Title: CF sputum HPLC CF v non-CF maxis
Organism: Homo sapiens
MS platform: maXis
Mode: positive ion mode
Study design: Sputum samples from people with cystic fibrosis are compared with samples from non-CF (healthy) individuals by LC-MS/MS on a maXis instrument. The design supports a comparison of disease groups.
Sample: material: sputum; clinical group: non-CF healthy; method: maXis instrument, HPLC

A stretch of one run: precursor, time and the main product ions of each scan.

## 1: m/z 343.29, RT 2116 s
(93.20 7); (98.98 7); (105.04 14)
(111.12 8); (125.00 5); (147.09 10)
(158.07 6); (163.08 27); (169.10 8)
(184.08 100); (185.08 15); (240.24 6)
(241.24 5); (264.27 75); (265.28 14)
(266.28 9); (283.28 7); (296.31 6)
(303.20 7)

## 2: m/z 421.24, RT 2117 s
(67.68 5); (71.33 4); (86.89 4)
(120.97 8); (128.99 4); (140.21 4)
(141.09 16); (146.82 4); (146.84 4)
(146.99 100); (147.99 4); (148.99 4)
(165.00 4); (167.00 4); (167.04 4)
(184.08 8); (203.05 14); (220.92 4)
(221.06 67); (221.39 4); (222.07 4)
(241.18 6); (294.16 4); (319.89 4)
(321.15 86); (321.22 6); (322.16 7)
(421.24 45)

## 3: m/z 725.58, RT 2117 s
(120.98 5); (145.11 5); (146.98 22)
(184.08 9); (226.96 7); (314.15 4)
(319.24 4); (337.10 4); (380.27 4)
(421.24 4); (430.91 5); (509.02 4)
(518.34 4); (520.52 4); (521.52 4)
(542.51 66); (543.50 31); (544.51 6)
(545.51 6); (581.52 4); (666.39 4)
(666.50 100); (667.40 5); (667.50 50)
(668.40 4); (668.51 13); (722.49 4)
(725.57 64)

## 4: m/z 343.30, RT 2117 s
(105.04 12); (125.00 7); (128.23 7)
(136.64 8); (138.30 9); (141.77 7)
(163.08 18); (184.08 100); (185.08 6)
(210.06 7); (224.12 8); (240.24 22)
(250.26 8); (256.27 7); (264.28 63)
(265.28 13); (275.05 7); (296.30 6)
(341.27 6); (343.23 9)

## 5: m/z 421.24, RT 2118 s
(56.61 3); (116.26 3); (120.97 4)
(121.26 3); (121.45 3); (141.09 9)
(142.10 3); (146.89 3); (146.99 100)
(149.03 5); (165.00 5); (178.03 2)
(203.05 17); (206.03 3); (211.25 3)
(217.02 2); (217.12 2); (221.06 48)
(222.06 7); (223.07 4); (239.07 2)
(302.18 2); (321.15 72); (322.15 9)
(323.16 3); (375.56 3); (419.30 3)
(421.25 30)

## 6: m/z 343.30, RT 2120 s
(94.21 8); (105.04 18); (125.00 5)
(133.04 7); (163.08 15); (165.10 8)
(184.04 7); (184.08 100); (185.08 15)
(228.12 7); (236.92 9); (240.24 8)
(242.24 7); (250.26 8); (256.27 14)
(264.27 97); (265.28 14); (296.29 7)
(343.24 6)

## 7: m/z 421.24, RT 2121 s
(120.97 5); (141.09 9); (146.99 100)
(147.99 5); (149.00 3); (165.00 4)
(203.05 22); (204.06 3); (221.06 61)
(222.07 2); (241.18 4); (247.08 3)
(277.12 3); (321.15 63); (322.16 16)
(323.16 2); (421.24 35)

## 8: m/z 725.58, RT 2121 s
(50.06 5); (86.09 4); (120.98 5)
(133.10 5); (146.98 23); (184.08 7)
(226.96 6); (304.91 4); (327.21 6)
(329.22 4); (365.14 4); (366.15 4)
(421.24 6); (462.28 4); (472.50 4)
(502.50 5); (526.74 4); (542.50 70)
(543.51 25); (544.51 10); (545.51 6)
(666.50 100); (667.24 7); (667.50 50)
(668.50 16); (722.65 4); (723.50 7)
(725.58 60)

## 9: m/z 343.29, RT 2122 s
(96.09 7); (105.04 8); (109.10 12)
(163.08 7); (164.09 7); (183.86 5)
(184.08 100); (185.07 5); (191.11 5)
(208.22 10); (240.24 19); (264.27 50)
(265.28 11); (273.19 5); (296.88 5)
(300.21 6)

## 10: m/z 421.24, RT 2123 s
(47.39 2); (97.72 2); (120.97 3)
(141.09 8); (146.99 100); (147.99 6)
(149.03 2); (165.00 5); (203.05 20)
(204.05 3); (221.06 69); (222.06 6)
(241.18 4); (277.13 2); (278.12 3)
(321.15 73); (322.15 12); (323.16 5)
(421.24 44)

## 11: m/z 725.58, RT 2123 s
(124.92 3); (134.11 4); (146.99 18)
(175.13 7); (184.08 6); (318.93 4)
(337.02 4); (382.66 4); (401.95 4)
(421.25 5); (502.51 4); (503.52 4)
(520.53 6); (542.51 58); (542.65 4)
(543.06 5); (543.51 25); (544.51 4)
(545.52 6); (665.58 4); (666.32 4)
(666.50 100); (667.51 55); (668.51 20)
(669.51 9); (672.20 4); (723.51 9)
(725.58 83)

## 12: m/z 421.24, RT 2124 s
(120.97 6); (141.09 12); (146.99 100)
(147.99 3); (165.00 5); (203.05 24)
(205.05 2); (221.06 65); (222.07 5)
(241.18 4); (247.07 3); (265.09 2)
(277.13 3); (321.15 89); (322.16 11)
(323.16 4); (421.24 56)
